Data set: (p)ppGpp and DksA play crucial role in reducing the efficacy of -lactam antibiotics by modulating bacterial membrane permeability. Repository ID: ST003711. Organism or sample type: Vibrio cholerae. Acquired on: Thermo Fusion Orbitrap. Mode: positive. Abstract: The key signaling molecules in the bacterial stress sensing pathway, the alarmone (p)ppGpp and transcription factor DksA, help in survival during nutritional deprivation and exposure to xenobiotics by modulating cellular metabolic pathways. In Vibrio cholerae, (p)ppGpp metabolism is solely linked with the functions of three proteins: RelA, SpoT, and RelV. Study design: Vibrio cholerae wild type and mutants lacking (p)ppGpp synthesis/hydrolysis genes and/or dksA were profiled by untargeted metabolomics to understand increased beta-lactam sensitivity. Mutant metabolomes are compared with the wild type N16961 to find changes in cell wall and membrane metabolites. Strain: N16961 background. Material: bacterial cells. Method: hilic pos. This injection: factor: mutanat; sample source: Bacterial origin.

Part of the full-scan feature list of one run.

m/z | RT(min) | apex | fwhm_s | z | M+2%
286.7766 | 15.66 | 5.1e3 | 108 | - | -
127.1118 | 15.66 | 5.1e3 | 64 | - | -
334.8647 | 15.66 | 4.8e3 | 145 | - | -
585.9340 | 15.66 | 4.4e3 | 57 | - | -
621.9381 | 15.66 | 4.3e3 | 21 | - | -
155.9743 | 15.69 | 2.8e4 | 30 | - | -
197.0008 | 15.69 | 1.8e4 | 25 | - | -
476.9788 | 15.69 | 4.5e3 | 16 | - | -
98.0602 | 15.69 | 4.2e3 | 14 | - | -
247.2268 | 15.72 | 2.3e4 | 738 | - | -
195.1228 | 15.72 | 1.0e4 | 14 | - | -
101.0962 | 15.72 | 7.1e3 | 83 | - | -
150.0267 | 15.72 | 5.0e3 | 90 | - | -
355.0115 | 15.72 | 4.4e3 | 19 | - | -
561.9169 | 15.74 | 1.0e4 | 73 | - | -
579.9278 | 15.74 | 5.1e3 | 23 | - | -
374.6860 | 15.74 | 4.4e3 | 46 | - | -
376.7879 | 15.74 | 4.3e3 | 51 | - | -
328.7356 | 15.83 | 4.9e3 | 43 | - | -
562.9177 | 15.86 | 6.5e3 | 27 | - | -
201.0264 | 15.86 | 5.9e3 | 87 | - | -
263.2494 | 15.89 | 9.7e3 | 43 | - | -
190.1074 | 15.89 | 4.2e3 | 28 | - | -
173.9848 | 15.92 | 1.2e4 | 28 | - | -
684.5657 | 15.92 | 4.5e3 | 28 | - | -
158.0125 | 15.95 | 5.1e4 | 373 | - | -
257.2476 | 15.95 | 8.6e3 | 289 | - | -
421.3222 | 15.95 | 6.6e3 | 128 | - | -
626.9437 | 15.95 | 4.9e3 | 23 | - | -
195.1228 | 15.98 | 9.6e3 | 51 | - | -
98.0714 | 15.98 | 5.4e3 | 21 | - | -
306.2720 | 15.98 | 5.3e3 | 112 | - | -
362.7145 | 15.98 | 4.6e3 | 37 | - | -
143.0816 | 15.98 | 4.5e3 | 82 | - | -
196.9524 | 16.01 | 1.3e4 | 364 | - | -
102.0551 | 16.04 | 5.9e3 | 28 | - | -
344.7431 | 16.04 | 4.9e3 | 20 | - | -
229.1435 | 16.07 | 5.8e3 | 27 | - | -
211.1693 | 16.07 | 4.6e3 | 44 | - | -
452.3220 | 16.10 | 7.0e3 | 43 | - | -
75.0918 | 16.10 | 5.7e3 | 80 | - | -
236.1129 | 16.13 | 4.8e3 | 83 | - | -
160.9014 | 16.16 | 5.2e4 | 53 | - | -
177.0546 | 16.16 | 5.1e3 | 14 | - | -
278.9518 | 16.19 | 1.4e4 | 413 | - | -
132.1496 | 16.19 | 5.3e3 | 523 | - | -
137.1074 | 16.19 | 4.8e3 | 83 | - | -
280.2758 | 16.19 | 4.7e3 | 35 | - | -
243.2320 | 16.19 | 4.2e3 | 39 | - | -
184.0455 | 16.22 | 2.4e4 | 387 | - | -
621.9384 | 16.22 | 4.3e3 | 21 | - | -
484.0763 | 16.25 | 5.7e3 | 39 | - | -
122.0601 | 16.25 | 4.7e3 | 16 | - | -
296.9277 | 16.25 | 4.6e3 | 35 | - | -
356.7723 | 16.25 | 4.5e3 | 14 | - | -
157.0860 | 16.28 | 5.3e3 | 120 | - | -
153.0910 | 16.28 | 4.9e3 | 60 | - | -
566.9227 | 16.28 | 4.7e3 | 28 | - | -
115.0885 | 16.28 | 4.5e3 | 55 | - | -
134.0635 | 16.28 | 4.2e3 | 83 | - | -
94.9297 | 16.31 | 3.8e4 | 9 | - | -
158.9965 | 16.37 | 1.1e4 | 236 | - | -
306.3004 | 16.39 | 1.3e4 | 268 | - | -
116.0166 | 16.39 | 1.0e4 | 250 | - | -
252.9189 | 16.39 | 4.4e3 | 126 | - | -
140.1152 | 16.42 | 1.1e4 | 222 | - | -
380.7071 | 16.42 | 5.1e3 | 30 | - | -
272.2584 | 16.42 | 4.6e3 | 50 | - | -
75.0554 | 16.45 | 7.2e3 | 19 | - | -
450.7206 | 16.45 | 5.4e3 | 25 | - | -
109.1013 | 16.45 | 5.2e3 | 122 | - | -
221.1384 | 16.45 | 4.5e3 | 51 | - | -
238.1649 | 16.45 | 4.3e3 | 35 | - | -
217.1071 | 16.48 | 1.6e4 | 543 | - | -
89.0598 | 16.48 | 1.0e4 | 346 | - | -
118.0944 | 16.51 | 8.3e3 | 19 | - | -
104.0788 | 16.51 | 6.0e3 | 193 | - | -
328.7355 | 16.51 | 4.3e3 | 74 | - | -
94.9297 | 16.54 | 3.8e4 | 12 | - | -
164.1363 | 16.57 | 8.3e3 | 74 | - | -
310.2014 | 16.57 | 4.6e3 | 85 | - | -
276.2533 | 16.60 | 7.3e3 | 23 | - | -
94.9297 | 16.63 | 3.9e4 | 21 | - | -
134.0812 | 16.63 | 5.4e3 | 160 | - | -
408.7230 | 16.63 | 4.4e3 | 69 | - | -
348.3109 | 16.63 | 4.4e3 | 39 | - | -
112.0758 | 16.66 | 5.3e3 | 94 | - | -
215.2230 | 16.66 | 4.3e3 | 58 | - | -
239.2006 | 16.69 | 4.5e3 | 163 | - | -
122.0813 | 16.72 | 6.1e4 | 405 | - | -
71.0857 | 16.72 | 1.4e4 | 136 | - | -
263.2491 | 16.72 | 8.7e3 | 16 | - | -
125.0962 | 16.72 | 8.0e3 | 78 | - | -
150.0267 | 16.75 | 5.7e3 | 43 | - | -
98.0714 | 16.75 | 4.5e3 | 57 | - | -
176.0230 | 16.78 | 1.1e4 | 240 | - | -
111.0806 | 16.78 | 5.8e3 | 208 | - | -
374.6861 | 16.78 | 4.2e3 | 43 | - | -
195.1227 | 16.81 | 7.7e3 | 23 | - | -
141.0911 | 16.81 | 6.3e3 | 44 | - | -
388.7202 | 16.81 | 4.8e3 | 12 | - | -
215.1642 | 16.87 | 9.0e3 | 83 | - | -
402.6680 | 16.87 | 4.8e3 | 76 | - | -
102.0551 | 16.87 | 4.6e3 | 39 | - | -
645.9383 | 16.87 | 4.3e3 | 18 | - | -
270.8105 | 16.87 | 4.2e3 | 30 | - | -
603.9276 | 16.90 | 1.2e4 | 37 | 1 | -
483.0760 | 16.93 | 1.6e4 | 245 | - | -
134.0813 | 16.96 | 5.6e3 | 160 | - | -
392.2878 | 16.96 | 4.2e3 | 99 | - | -
200.1726 | 16.99 | 9.4e3 | 208 | - | -
281.1948 | 17.02 | 5.5e3 | 55 | - | -
245.1973 | 17.04 | 8.8e3 | 50 | - | -
274.2459 | 17.04 | 4.8e3 | 90 | - | -
235.1904 | 17.04 | 4.5e3 | 18 | - | -
263.2492 | 17.07 | 8.0e3 | 32 | - | -
394.3469 | 17.07 | 6.7e3 | 162 | - | -
226.1591 | 17.07 | 6.4e3 | 216 | - | -
378.6751 | 17.07 | 5.4e3 | 21 | - | -
510.6768 | 17.07 | 5.1e3 | 23 | - | -
181.1223 | 17.07 | 4.7e3 | 62 | - | -
626.9437 | 17.07 | 4.6e3 | 12 | - | -
294.9294 | 17.10 | 2.1e4 | 481 | - | -
176.0926 | 17.10 | 4.7e3 | 12 | - | -
206.0893 | 17.10 | 4.3e3 | 12 | - | -
283.1532 | 17.13 | 1.0e4 | 60 | - | -
203.0811 | 17.13 | 9.2e3 | 146 | - | -
270.8849 | 17.13 | 5.1e3 | 206 | - | -
239.1490 | 17.13 | 4.6e3 | 21 | - | -
334.8647 | 17.16 | 4.8e3 | 99 | - | -
294.1782 | 17.16 | 4.5e3 | 53 | - | -
326.8515 | 17.19 | 5.5e3 | 25 | - | -
366.7308 | 17.19 | 4.6e3 | 19 | - | -
79.0214 | 17.22 | 3.0e4 | 131 | - | -
195.1228 | 17.22 | 8.0e3 | 19 | - | -
200.1281 | 17.22 | 6.1e3 | 35 | - | -
273.2286 | 17.22 | 5.6e3 | 58 | - | -
127.1118 | 17.22 | 5.1e3 | 53 | - | -
217.0496 | 17.22 | 4.7e3 | 64 | - | -
311.1848 | 17.22 | 4.5e3 | 62 | - | -
195.1380 | 17.22 | 4.5e3 | 21 | - | -
98.9755 | 17.25 | 1.4e4 | 318 | - | -
116.0707 | 17.25 | 1.1e4 | 255 | - | -
169.1223 | 17.25 | 8.1e3 | 133 | - | -
138.9195 | 17.25 | 6.1e3 | 266 | - | -
116.9860 | 17.25 | 5.8e3 | 161 | - | -
199.1329 | 17.25 | 4.2e3 | 12 | - | -
221.1536 | 17.28 | 7.9e3 | 83 | - | -
197.1536 | 17.28 | 7.2e3 | 149 | - | -
158.0812 | 17.31 | 4.3e3 | 12 | - | -
195.1228 | 17.37 | 8.6e3 | 25 | - | -
170.1540 | 17.37 | 4.9e3 | 25 | - | -
426.6945 | 17.37 | 4.8e3 | 43 | - | -
129.0911 | 17.37 | 4.2e3 | 23 | - | -
202.0561 | 17.40 | 7.4e3 | 25 | - | -
155.1431 | 17.40 | 7.1e3 | 208 | - | -
376.9290 | 17.40 | 4.2e3 | 23 | - | -
219.1744 | 17.43 | 7.3e3 | 128 | - | -
144.1384 | 17.43 | 7.3e3 | 211 | - | -
306.2720 | 17.46 | 4.2e3 | 44 | - | -
241.2163 | 17.52 | 9.5e3 | 201 | - | -
118.0686 | 17.52 | 7.3e3 | 229 | - | -
420.3191 | 17.55 | 3.4e4 | 676 | - | -
429.0890 | 17.55 | 8.7e3 | 67 | - | -
144.1020 | 17.55 | 4.8e3 | 14 | - | -
236.1129 | 17.55 | 4.3e3 | 32 | - | -
219.0176 | 17.58 | 1.1e4 | 209 | - | -
207.1744 | 17.61 | 9.1e3 | 43 | - | -
175.1329 | 17.61 | 9.0e3 | 51 | - | -
83.0605 | 17.61 | 5.8e3 | 30 | - | -
468.5818 | 17.61 | 5.4e3 | 128 | - | -
223.1693 | 17.61 | 4.4e3 | 41 | - | -
158.0125 | 17.64 | 4.9e4 | 43 | - | -
186.0431 | 17.64 | 5.2e3 | 41 | - | -
408.7229 | 17.64 | 4.7e3 | 67 | - | -
153.0910 | 17.64 | 4.6e3 | 32 | - | -
424.6968 | 17.64 | 4.3e3 | 48 | - | -
448.1171 | 17.66 | 6.3e3 | 57 | - | -
269.2476 | 17.66 | 5.5e3 | 326 | - | -
127.1231 | 17.66 | 5.2e3 | 78 | - | -
288.2250 | 17.69 | 1.2e4 | 268 | - | -
152.1282 | 17.69 | 9.6e3 | 243 | - | -
155.1067 | 17.69 | 7.0e3 | 169 | - | -
280.9497 | 17.69 | 4.8e3 | 9 | - | -
486.5532 | 17.69 | 4.7e3 | 37 | - | -
84.0445 | 17.69 | 4.4e3 | 30 | - | -
124.0394 | 17.75 | 3.0e4 | 419 | - | -
466.1487 | 17.75 | 7.1e3 | 112 | - | -
239.1490 | 17.75 | 5.0e3 | 41 | - | -
144.0656 | 17.78 | 4.4e3 | 87 | - | -
392.6577 | 17.78 | 4.3e3 | 19 | - | -
176.1662 | 17.78 | 4.3e3 | 35 | - | -
466.1398 | 17.81 | 2.2e4 | 255 | - | -
275.3134 | 17.81 | 1.2e4 | 16 | - | -
97.1013 | 17.81 | 5.2e3 | 80 | - | -
173.1173 | 17.81 | 5.0e3 | 97 | - | -
218.0336 | 17.84 | 1.3e4 | 316 | - | -
139.0754 | 17.84 | 1.1e4 | 254 | - | -
263.2492 | 17.84 | 9.1e3 | 66 | - | -
469.2772 | 17.84 | 6.5e3 | 87 | - | -
